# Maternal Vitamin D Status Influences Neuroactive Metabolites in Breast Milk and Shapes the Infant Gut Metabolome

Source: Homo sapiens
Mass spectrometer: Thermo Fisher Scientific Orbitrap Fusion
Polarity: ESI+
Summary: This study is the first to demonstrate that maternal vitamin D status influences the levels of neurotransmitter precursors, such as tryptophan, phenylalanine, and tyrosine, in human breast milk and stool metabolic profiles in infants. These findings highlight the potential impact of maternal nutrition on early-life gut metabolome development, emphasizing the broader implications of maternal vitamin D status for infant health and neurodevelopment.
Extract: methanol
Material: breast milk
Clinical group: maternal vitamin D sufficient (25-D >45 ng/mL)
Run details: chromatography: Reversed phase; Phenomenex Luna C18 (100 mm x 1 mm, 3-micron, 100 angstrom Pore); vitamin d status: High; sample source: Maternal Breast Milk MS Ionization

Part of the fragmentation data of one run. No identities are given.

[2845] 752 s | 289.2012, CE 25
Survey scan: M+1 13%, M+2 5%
25-100%: 150.9379 153.0035 155.0193 171.0140 202.0777 227.1999 | 0-25%: 59.9459 96.9426 100.9870 150.9714 182.8062

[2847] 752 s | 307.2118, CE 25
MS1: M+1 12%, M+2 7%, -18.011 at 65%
25-100%: 171.0139 239.1129 307.2118 | 0-25%: 77.9274 153.0033 155.0191 172.0138 178.0353 194.0297 202.0777 223.1181 240.1134 262.1288 289.2006

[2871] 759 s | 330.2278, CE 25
25-100%: 98.9842 153.0034 171.0140 239.1128 307.2118 | 0-25%: 155.0191 172.0137 202.0777 221.1024 223.1181 240.1141 289.2013 290.2034 308.2137

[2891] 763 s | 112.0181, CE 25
25-100%: 97.0095 98.0072 106.0147 | 0-25%: 57.9349 87.0078 88.0041 88.0072 89.0019 89.0080 100.0109 107.0124 109.0193

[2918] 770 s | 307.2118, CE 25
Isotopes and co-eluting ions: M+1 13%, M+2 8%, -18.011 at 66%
25-100%: 171.0140 239.1128 307.2116 | 0-25%: 153.0036 155.0190 163.0388 172.0136 178.0345 194.0300 202.0777 221.1021 223.1179 240.1143 262.1284

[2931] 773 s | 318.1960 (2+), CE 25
25-100%: 89.0597 133.0860 173.5462 177.1118 202.0777 414.6449 | 0-25%: 86.5131 106.7294 112.2189 128.2141 132.6652 157.8122 172.3619 215.6374

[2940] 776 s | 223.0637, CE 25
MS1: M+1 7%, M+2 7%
25-100%: 177.1273 | 0-25%: 113.9637 119.0855 131.9743 137.0961 141.9585 149.0235 155.9747 159.9692 177.9562 178.1306 200.9724 202.0777 223.0638

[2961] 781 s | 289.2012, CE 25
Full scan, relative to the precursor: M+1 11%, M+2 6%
25-100%: 57.0700 143.8710 150.9183 150.9405 153.0029 171.0139 202.0777 227.2001 | 0-25%: 68.9554

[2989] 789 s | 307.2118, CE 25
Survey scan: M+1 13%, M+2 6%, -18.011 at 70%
25-100%: 153.0034 171.0139 239.1129 307.2119 | 0-25%: 137.0084 155.0190 156.0190 172.0136 202.0777 221.1023 223.1180 240.1138 289.2014 290.2037

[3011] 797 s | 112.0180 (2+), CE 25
25-100%: 97.0095 98.0072 106.0148 108.5175 109.5152 115.9640 117.9594 | 0-25%: 88.0042 99.5121 107.0125 116.9719 118.9673 133.9746 135.9700

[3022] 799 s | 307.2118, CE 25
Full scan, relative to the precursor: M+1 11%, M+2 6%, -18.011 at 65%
25-100%: 153.0033 171.0140 239.1129 307.2118 | 0-25%: 137.0084 155.0119 155.0190 172.0138 202.0777 221.1023 223.1180 240.1135 289.2013 290.2042

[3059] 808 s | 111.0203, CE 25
25-100%: 77.9988 87.0041 88.0043 | 0-25%: 55.0543 55.9344 69.0449 72.9372 78.9990 90.9477 96.0093 97.0095 98.9612 99.9481 108.9582
